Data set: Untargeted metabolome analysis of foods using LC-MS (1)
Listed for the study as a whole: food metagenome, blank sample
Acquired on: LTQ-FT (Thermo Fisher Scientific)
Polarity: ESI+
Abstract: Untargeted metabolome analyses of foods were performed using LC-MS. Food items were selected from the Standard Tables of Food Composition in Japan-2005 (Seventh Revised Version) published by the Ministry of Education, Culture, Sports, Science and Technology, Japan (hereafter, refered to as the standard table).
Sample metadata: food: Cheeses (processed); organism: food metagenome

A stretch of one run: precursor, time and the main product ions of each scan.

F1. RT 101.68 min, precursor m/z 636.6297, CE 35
619.592[4],618.557[100],600.550[4],592.275[4],581.423[6],548.459[7],539.617[4],529.385[6],505.258[9],495.398[3],443.305[3],400.225[9],378.433[5],260.084[4]

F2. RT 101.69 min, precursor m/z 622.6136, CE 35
604.532[100],586.790[6],578.572[3],573.503[4],524.470[3],505.498[3],499.120[2],477.358[5],475.484[2],301.857[3]

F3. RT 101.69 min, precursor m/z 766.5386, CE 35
705.672[2],625.636[100],619.607[2],581.443[2],575.460[2],341.195[3]

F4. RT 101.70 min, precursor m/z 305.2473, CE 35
287.313[100],269.207[49],259.284[13],249.276[10],245.289[21],235.245[15],223.201[12],221.178[27],207.181[42],203.161[10],193.091[8],191.208[10],189.170[13],177.175[10]

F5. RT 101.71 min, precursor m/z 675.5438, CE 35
658.314[5],657.418[100],643.427[5],629.521[5],617.527[5],598.544[10],590.415[6],577.726[3],569.756[10],534.412[8],461.551[4],363.419[8],336.302[11],226.768[6]

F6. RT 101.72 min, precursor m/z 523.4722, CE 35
506.387[35],505.439[18],504.549[10],421.495[4],419.394[6],418.769[5],267.290[12],239.086[90],229.225[5],221.112[20],211.082[100],193.230[6],183.989[4],183.033[6]

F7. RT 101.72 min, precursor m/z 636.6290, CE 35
619.421[10],618.666[100],599.944[5],580.494[13],548.710[12],534.482[5],526.593[11],505.362[65],491.439[6],475.174[6],470.218[8],446.685[7],407.486[6],265.247[5]

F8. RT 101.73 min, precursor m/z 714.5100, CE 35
573.592[100],565.689[3]

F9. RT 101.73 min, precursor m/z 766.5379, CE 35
723.702[2],722.053[3],625.549[100],509.437[3]

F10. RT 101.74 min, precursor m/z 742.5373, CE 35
601.482[100]

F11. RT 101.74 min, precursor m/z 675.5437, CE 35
657.565[100],656.905[30],631.789[4],625.722[6],625.089[6],598.468[9],569.313[7],339.245[7],338.239[8],337.361[13],336.419[15],313.144[4],258.080[4],238.106[8]

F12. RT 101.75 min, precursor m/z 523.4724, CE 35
506.514[52],505.603[15],503.758[3],491.430[7],351.412[8],321.166[4],297.304[4],266.192[5],257.237[6],239.057[90],221.142[7],211.046[100],183.142[11],179.226[4]

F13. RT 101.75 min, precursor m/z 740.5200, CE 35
722.769[3],599.544[100]

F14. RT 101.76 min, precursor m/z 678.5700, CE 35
661.179[100],650.716[15],620.506[16],616.338[17],611.748[17],589.713[27],573.695[17],561.807[13],558.458[14],552.442[27],506.555[12],448.409[17],366.095[12],246.123[14]

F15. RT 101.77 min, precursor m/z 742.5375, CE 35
601.504[100]

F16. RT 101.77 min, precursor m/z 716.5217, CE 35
575.496[100]

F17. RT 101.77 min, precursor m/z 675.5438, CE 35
657.626[100],656.999[23],626.304[4],587.643[6],558.451[5],505.136[5],436.798[11],419.412[5],340.301[8],339.391[4],338.168[9],336.992[13],336.049[17],258.245[4]

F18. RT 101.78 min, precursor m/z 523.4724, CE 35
506.424[70],488.477[5],479.412[7],477.372[2],393.406[2],351.108[7],267.242[3],239.204[57],237.742[3],221.131[9],210.980[100],193.087[2],183.159[3]

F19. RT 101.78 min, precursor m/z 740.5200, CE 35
599.613[100]

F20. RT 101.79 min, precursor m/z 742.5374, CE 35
601.673[100],600.997[21]

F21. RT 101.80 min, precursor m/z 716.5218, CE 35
575.487[100]

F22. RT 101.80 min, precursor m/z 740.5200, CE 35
599.511[100]

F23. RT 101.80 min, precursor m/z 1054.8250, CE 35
913.614[5],737.334[3],601.485[100],599.621[3]

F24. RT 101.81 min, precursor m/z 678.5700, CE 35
661.550[100],660.703[67],659.675[17],617.609[10],590.493[32],575.710[13],559.663[12],537.576[27],506.489[10],492.407[9],441.492[14],395.418[25],353.189[19],245.208[11]

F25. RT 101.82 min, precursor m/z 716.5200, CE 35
575.550[100],574.668[8]

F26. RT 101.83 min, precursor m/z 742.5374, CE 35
727.430[3],726.769[5],603.670[100],602.576[29],601.537[13]

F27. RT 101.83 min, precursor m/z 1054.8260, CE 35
1036.770[2],808.427[3],736.081[2],601.624[100],600.661[7],599.433[4],477.375[3]

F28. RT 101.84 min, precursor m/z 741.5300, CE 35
722.946[41],642.662[7],639.540[37],600.603[68],599.892[100],597.590[19],577.445[18],569.243[21],541.701[12],523.247[22],471.651[12],411.677[14],409.650[19],293.266[29]

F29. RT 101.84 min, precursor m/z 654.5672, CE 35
638.393[28],637.599[41],636.710[27],550.590[100],549.605[30],483.585[12],482.686[19],410.444[44],409.298[15],385.164[10],382.190[15],381.349[14],356.392[49],355.346[66]

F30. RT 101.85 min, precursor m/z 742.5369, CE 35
602.553[100],601.596[44]
